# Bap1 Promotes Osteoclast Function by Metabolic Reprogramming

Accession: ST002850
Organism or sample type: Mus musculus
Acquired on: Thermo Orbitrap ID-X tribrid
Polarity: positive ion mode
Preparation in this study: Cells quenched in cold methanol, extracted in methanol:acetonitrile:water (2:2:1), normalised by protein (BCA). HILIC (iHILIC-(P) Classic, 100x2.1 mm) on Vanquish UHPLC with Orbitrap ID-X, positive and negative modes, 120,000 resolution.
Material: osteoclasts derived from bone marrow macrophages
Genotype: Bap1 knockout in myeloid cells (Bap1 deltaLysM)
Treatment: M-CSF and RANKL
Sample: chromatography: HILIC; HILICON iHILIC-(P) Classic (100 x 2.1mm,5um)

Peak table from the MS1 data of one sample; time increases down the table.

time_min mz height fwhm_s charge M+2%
1.76 122.081 1.7e4 53 - -
1.76 203.086 1.5e4 21 - -
1.76 186.113 1.3e4 58 - -
1.76 174.076 1.2e4 12 - -
1.76 748.528 1.1e4 12 - -
1.76 705.527 1.1e4 10 - -
1.79 91.054 3.7e4 35 - -
1.79 96.056 2.5e4 14 - -
1.79 276.155 2.5e4 24 - -
1.79 362.086 2.0e4 12 - -
1.79 355.121 2.0e4 9 - -
1.79 134.071 1.7e4 37 - -
1.79 225.135 1.7e4 26 - -
1.79 197.059 1.7e4 16 - -
1.79 324.092 1.5e4 7 - -
1.79 392.228 1.3e4 37 - -
1.82 426.235 1.7e5 21 1 -
1.82 171.076 1.4e5 17 1 -
1.82 114.055 3.2e4 24 - -
1.82 245.095 2.4e4 24 - -
1.82 178.107 2.3e4 10 - -
1.82 148.087 1.7e4 14 - -
1.82 169.097 1.7e4 33 - -
1.82 326.217 1.2e4 9 - -
1.85 162.076 9.9e4 17 - -
1.85 387.224 4.0e4 10 - -
1.85 193.108 3.1e4 19 - -
1.85 160.043 2.8e4 19 - -
1.85 250.094 2.5e4 12 - -
1.85 140.082 2.5e4 28 - -
1.85 75.055 2.2e4 33 - -
1.85 306.166 2.0e4 14 - -
1.85 119.086 1.9e4 49 - -
1.85 178.053 1.9e4 14 - -
1.85 541.298 1.7e4 10 - -
1.85 165.076 1.7e4 9 - -
1.85 332.316 1.6e4 9 - -
1.85 267.159 1.5e4 19 - -
1.85 485.272 1.5e4 10 - -
1.85 139.095 1.4e4 75 - -
1.87 121.051 1.3e5 12 - -
1.87 288.290 8.3e4 12 - -
1.87 208.064 4.9e4 21 - -
1.87 345.087 4.0e4 16 - -
1.87 141.113 4.0e4 12 - -
1.87 160.097 3.5e4 14 - -
1.87 156.066 3.0e4 26 - -
1.87 306.128 1.9e4 14 - -
1.87 310.130 1.9e4 21 - -
1.87 99.044 1.8e4 85 - -
1.87 434.195 1.6e4 7 - -
1.87 359.192 1.3e4 39 - -
1.87 127.050 1.2e4 16 - -
1.87 217.118 1.1e4 23 - -
1.87 343.075 9.0e3 10 - -
1.90 206.102 5.8e4 17 - -
1.90 336.155 5.4e4 14 - -
1.90 830.404 4.9e4 14 1 -
1.90 138.066 4.8e4 26 - -
1.90 194.085 3.8e4 62 - -
1.90 478.230 3.8e4 17 1 -
1.90 329.182 3.2e4 19 - -
1.90 630.853 2.8e4 12 2 -
1.90 898.442 2.2e4 14 - -
1.90 482.225 2.0e4 14 - -
1.90 333.177 1.9e4 33 - -
1.90 374.203 1.9e4 39 - -
1.90 142.086 1.9e4 23 - -
1.90 201.087 1.5e4 14 - -
1.90 639.867 1.5e4 10 - -
1.90 302.171 1.4e4 30 - -
1.90 196.072 1.4e4 14 - -
1.90 237.135 1.3e4 17 - -
1.93 388.219 1.4e5 17 1 -
1.93 186.087 1.2e5 21 1 -
1.93 123.080 1.0e5 33 - -
1.93 125.071 9.1e4 85 - -
1.93 97.076 8.2e4 14 - -
1.93 324.053 7.3e4 14 - -
1.93 414.235 7.3e4 23 1 -
1.93 358.106 5.9e4 10 - -
1.93 674.403 5.6e4 10 2 -
1.93 260.186 5.4e4 16 - -
1.93 175.999 5.1e4 23 - -
1.93 483.256 4.1e4 21 - -
1.93 111.055 4.1e4 62 - -
1.93 412.209 3.8e4 16 - -
1.93 180.077 3.1e4 19 - -
1.93 365.207 2.0e4 21 - -
1.93 290.134 1.9e4 17 - -
1.93 155.107 1.9e4 44 - -
1.93 128.042 1.8e4 25 - -
1.93 120.056 1.7e4 16 - -
1.93 153.066 1.6e4 14 - -
1.93 511.116 1.6e4 9 - -
1.93 168.077 1.5e4 37 - -
1.93 400.219 1.4e4 12 - -
1.93 213.087 1.3e4 19 - -
1.93 796.584 1.3e4 10 - -
1.93 285.170 7.4e3 19 - -
1.96 126.022 1.6e5 16 - -
1.96 298.347 1.3e5 12 1 -
1.96 341.080 1.2e5 10 - -
1.96 159.076 4.5e4 19 - -
1.96 230.140 4.1e4 147 - -
1.96 315.166 3.7e4 16 - -
1.96 355.099 3.4e4 16 - -
1.96 581.854 3.1e4 25 2 -
1.96 352.124 3.0e4 30 - -
1.96 329.008 2.9e4 17 - -
1.96 269.124 2.7e4 33 - -
1.96 346.035 2.7e4 16 - -
1.96 169.061 2.4e4 23 - -
1.96 142.061 2.3e4 33 - -
1.96 401.185 2.2e4 7 - -
1.96 138.022 1.8e4 23 - -
1.96 149.082 1.8e4 31 - -
1.96 285.290 1.5e4 16 - -
1.96 174.077 1.5e4 102 - -
1.96 228.063 1.1e4 7 - -
1.96 363.061 9.3e3 10 - -
1.96 350.990 9.1e3 16 - -
1.99 134.081 1.7e5 10 - -
1.99 116.071 5.4e4 42 - -
1.99 662.314 3.2e4 17 - -
1.99 195.088 2.7e4 23 - -
1.99 334.113 2.3e4 26 - -
1.99 414.333 1.5e4 14 - -
1.99 194.104 1.2e4 21 - -
2.02 312.362 2.4e4 14 - -
2.02 236.059 1.7e4 26 - -
2.02 142.050 1.4e4 21 - -
2.02 337.151 1.3e4 18 - -
2.02 313.176 1.2e4 39 - -
2.02 215.103 9.8e3 11 - -
2.02 115.070 6.1e3 16 - -
2.05 151.098 7.4e4 10 - -
2.05 255.074 2.0e4 21 - -
2.05 194.118 1.5e4 38 - -
2.05 316.103 1.4e4 28 - -
2.05 258.170 1.3e4 21 - -
2.05 98.984 1.3e4 19 - -
2.05 527.292 1.2e4 19 - -
2.05 210.135 1.2e4 7 - -
2.05 345.177 1.2e4 48 - -
2.05 373.208 1.1e4 9 - -
2.05 331.161 1.1e4 9 - -
2.05 398.194 1.0e4 9 - -
2.05 136.112 7.4e3 14 - -
2.08 252.109 6.0e4 11 - -
2.08 581.353 5.3e4 28 1 -
2.08 194.048 2.2e4 19 - -
2.08 145.134 2.1e4 55 - -
2.08 88.076 2.1e4 23 - -
2.08 561.267 2.0e4 35 - -
2.08 208.118 2.0e4 30 - -
2.08 188.092 1.6e4 28 - -
2.08 254.160 1.6e4 11 - -
2.08 871.430 1.4e4 14 - -
2.08 303.166 1.2e4 53 - -
2.08 232.129 1.2e4 12 - -
2.08 162.022 1.2e4 28 - -
2.08 248.170 1.1e4 106 - -
2.08 193.122 1.1e4 60 - -
2.08 430.229 1.0e4 18 - -
2.11 270.315 1.4e5 12 1 -
2.11 148.060 3.5e4 19 - -
2.11 158.081 2.1e4 32 - -
2.11 225.098 1.6e4 25 - -
2.11 302.196 1.2e4 28 - -
2.11 207.088 7.2e3 14 - -
2.11 92.039 6.8e3 12 - -
2.13 272.186 3.3e4 19 - -
2.13 130.050 2.9e4 48 - -
2.13 324.202 1.4e4 57 - -
2.13 153.091 1.3e4 71 - -
2.13 362.217 1.1e4 81 - -
2.13 150.066 1.0e4 20 - -
2.13 245.150 9.7e3 11 - -
2.13 282.074 9.4e3 23 - -
2.13 154.061 8.9e3 21 - -
2.16 284.331 4.1e4 12 1 -
2.16 151.087 2.4e4 114 - -
2.16 139.075 1.8e4 23 - -
2.16 540.277 1.7e4 11 - -
2.16 188.128 1.3e4 21 - -
2.16 206.154 1.1e4 33 - -
2.16 304.212 1.1e4 14 - -
2.16 209.154 1.1e4 37 - -
2.16 348.202 9.5e3 11 - -
2.16 232.039 7.3e3 12 - -
2.16 254.175 7.3e3 34 - -
2.19 244.263 1.7e5 11 1 -
2.19 86.096 6.4e4 16 - -
2.19 187.144 2.3e4 18 - -
2.19 195.138 1.2e4 46 - -
2.19 310.130 1.0e4 21 - -
2.19 125.060 9.4e3 27 - -
2.22 151.061 2.7e4 18 - -
2.22 164.092 2.0e4 9 - -
2.22 100.112 1.8e4 20 - -
2.22 347.094 1.2e4 11 - -
2.22 221.128 1.1e4 9 - -
2.22 410.238 9.9e3 41 - -
2.22 181.108 9.7e3 14 - -
2.22 511.288 9.7e3 21 - -
2.22 334.186 8.5e3 32 - -
2.22 209.117 8.5e3 25 - -
2.22 452.250 8.0e3 25 - -
2.22 133.101 6.7e3 7 - -
2.25 123.080 1.1e5 47 1 -
2.25 141.113 7.8e4 14 - -
2.25 99.055 7.0e4 121 - -
2.25 204.044 4.1e4 23 - -
2.25 296.089 4.0e4 42 - -
2.25 116.143 4.0e4 96 - -
2.25 129.102 2.9e4 60 - -
2.25 296.043 2.8e4 11 - -
2.25 137.107 1.2e4 18 - -
2.25 85.040 1.2e4 14 - -
2.25 199.181 9.3e3 27 - -
2.25 456.771 8.8e3 11 - -
2.25 126.077 8.8e3 28 - -
2.25 434.275 8.4e3 13 - -
2.28 74.097 9.8e4 12 - -
2.28 137.046 5.4e4 14 - -
2.28 325.053 4.2e4 25 - -
2.28 251.077 2.9e4 11 - -
2.28 469.240 2.8e4 16 1 -
2.28 355.198 2.4e4 37 - -
2.28 330.060 1.7e4 41 - -
2.28 123.067 1.6e4 20 - -
2.28 134.118 1.6e4 13 - -
2.28 762.367 1.6e4 27 - -
2.28 183.102 1.5e4 46 - -
2.28 181.122 1.5e4 57 - -
2.28 255.159 1.3e4 64 - -
2.28 404.264 1.1e4 32 - -
2.28 325.201 1.1e4 25 - -
2.28 129.077 9.8e3 65 - -
2.28 394.244 9.7e3 20 - -
2.28 180.138 8.9e3 18 - -
2.28 126.091 8.3e3 23 - -
2.28 442.230 7.9e3 43 - -
2.28 300.129 6.7e3 20 - -
2.31 141.066 6.2e4 32 - -
2.31 81.045 5.2e4 137 - -
2.31 121.101 1.9e4 53 - -
2.31 244.191 1.4e4 29 - -
2.31 384.178 1.4e4 21 - -
2.31 132.077 1.3e4 39 - -
2.31 215.128 1.2e4 37 - -
2.31 274.165 1.0e4 51 - -
2.31 251.164 9.0e3 16 - -
2.31 482.405 8.4e3 11 - -
2.31 119.060 8.4e3 11 - -
2.31 190.097 7.9e3 7 - -
2.31 812.896 7.4e3 11 - -
2.34 144.982 1.6e5 13 - -
2.34 290.123 1.6e5 13 1 -
2.34 98.071 1.5e5 11 - -
2.34 136.006 2.8e4 39 - -
2.34 256.300 2.5e4 13 - -
2.34 168.042 1.1e4 16 - -
2.34 87.092 8.3e3 20 - -
2.34 103.131 8.2e3 16 - -
2.34 362.086 6.3e3 9 - -
2.37 97.076 1.5e5 14 - -
2.37 377.146 3.4e4 20 - -
2.37 104.107 3.4e4 11 - -
2.37 244.154 1.5e4 20 - -
2.37 344.097 1.5e4 23 - -
2.37 116.107 1.4e4 28 - -
2.37 121.966 1.2e4 36 - -
2.37 420.259 1.1e4 49 - -
2.37 172.108 9.7e3 7 - -
2.37 125.096 9.6e3 16 - -
2.37 262.165 8.6e3 18 - -
2.37 360.238 8.6e3 18 - -
2.40 266.139 5.9e4 20 1 -
2.40 212.078 4.1e4 13 - -
2.40 257.113 3.8e4 16 - -
2.40 258.279 2.3e4 7 - -
2.40 380.228 1.2e4 86 - -
2.40 269.175 1.2e4 34 - -
2.40 204.087 9.8e3 20 - -
2.40 138.055 9.2e3 23 - -
2.40 464.214 8.9e3 11 - -
2.40 199.108 6.5e3 20 - -
2.43 173.478 5.0e4 54 - -
2.43 74.060 2.3e4 20 - -
2.43 338.217 1.1e4 55 - -
2.43 288.180 9.8e3 29 - -
2.46 215.139 3.5e4 22 - -
2.46 352.233 2.4e4 71 - -
2.46 189.087 2.2e4 14 - -
2.46 247.144 1.9e4 13 - -
2.46 282.279 1.6e4 23 - -
2.46 169.086 1.5e4 64 - -
2.46 126.074 1.1e4 29 - -
2.46 253.143 1.1e4 47 - -
2.46 198.185 1.1e4 9 - -
2.46 385.208 7.6e3 25 - -
2.46 253.180 7.2e3 22 - -
2.46 283.175 7.2e3 72 - -
2.46 241.143 6.3e3 14 - -
2.46 163.098 5.1e3 11 - -
2.49 269.101 1.7e5 13 1 -
2.49 372.078 7.7e4 11 - -
2.49 479.192 7.2e4 11 - -
2.49 112.051 4.0e4 18 - -
2.49 67.026 2.1e4 13 - -
2.49 371.081 2.1e4 13 - -
2.49 239.103 1.9e4 57 - -
2.49 67.026 1.8e4 13 - -
2.49 112.087 1.7e4 44 - -
2.49 180.102 1.6e4 16 - -
2.49 244.129 1.6e4 23 - -
2.49 390.088 1.4e4 11 - -
2.49 255.243 1.3e4 14 - -
2.49 135.067 1.2e4 39 - -
2.49 171.102 1.2e4 54 - -
2.49 258.108 1.2e4 16 - -
2.49 179.118 1.1e4 13 - -
2.49 107.086 8.8e3 29 - -
2.49 412.254 8.5e3 18 - -
2.49 165.091 7.7e3 47 - -
2.49 125.082 7.5e3 32 - -
2.49 332.207 7.5e3 11 - -
2.52 137.059 4.5e4 13 - -
2.52 119.035 3.4e4 16 - -
2.52 278.042 2.2e4 7 - -
2.52 268.117 1.9e4 14 - -
2.52 295.190 1.8e4 13 - -
2.52 111.080 1.8e4 25 - -
2.52 208.127 1.5e4 104 - -
2.52 267.159 1.3e4 36 - -
2.52 376.233 1.1e4 44 - -
2.52 227.070 1.1e4 58 - -
2.52 330.026 1.1e4 11 - -
2.52 294.100 8.3e3 11 - -
2.52 268.123 8.2e3 9 - -
2.52 403.233 8.1e3 58 - -
2.52 123.117 7.5e3 16 - -
2.52 448.290 5.6e3 16 - -
2.55 136.065 3.4e4 11 - -
2.55 292.096 1.8e4 16 - -
2.55 106.086 1.4e4 11 - -
2.55 254.140 8.7e3 27 - -
2.55 450.270 8.3e3 29 - -
2.55 794.569 7.4e3 11 - -
2.58 268.114 3.8e4 16 - -
2.58 235.913 2.5e4 27 - -
2.58 310.167 2.1e4 11 - -
2.58 368.137 1.6e4 13 - -
2.58 231.124 1.3e4 46 - -
2.58 213.113 1.1e4 81 - -
2.58 135.055 1.1e4 16 - -
2.58 139.112 1.1e4 23 - -
2.58 156.102 1.1e4 34 - -
2.58 150.091 8.0e3 47 - -
2.58 438.234 7.6e3 27 - -
2.58 177.096 7.3e3 29 - -
2.58 114.060 6.8e3 11 - -
2.58 644.467 6.1e3 13 - -
2.61 227.125 8.4e4 9 - -
2.61 115.063 6.1e4 14 - -
2.61 85.076 4.3e4 13 - -
2.61 173.479 4.0e4 18 - -
2.61 233.915 3.1e4 29 - -
2.61 325.154 2.7e4 14 - -
2.61 506.150 2.6e4 14 1 -
2.61 386.254 1.3e4 75 - -
2.61 382.163 9.4e3 13 - -
2.61 645.411 8.0e3 9 - -
2.61 219.013 7.8e3 11 - -
2.61 528.270 6.6e3 9 - -
2.61 482.405 6.1e3 7 - -
2.64 217.014 1.8e4 9 - -
2.64 239.164 9.4e3 61 - -
2.64 114.072 8.6e3 9 - -
2.64 285.170 7.9e3 20 - -
2.67 114.069 6.8e4 11 - -
2.67 466.176 2.4e4 11 - -
2.67 146.118 1.7e4 13 - -
2.67 136.048 1.7e4 16 - -
2.67 304.175 7.1e3 27 - -
2.70 114.070 2.5e4 14 - -
2.70 209.103 1.5e4 16 - -
2.70 242.114 9.8e3 16 - -
2.70 212.128 8.3e3 53 - -
2.70 213.149 8.1e3 36 - -
2.70 197.117 8.0e3 29 - -
2.70 566.293 7.6e3 13 - -
2.70 344.228 7.5e3 16 - -
2.70 850.416 6.2e3 9 - -
2.70 460.269 6.1e3 16 - -
2.70 134.081 5.8e3 22 - -
2.73 126.066 8.8e4 15 - -
2.73 366.152 6.6e4 13 - -
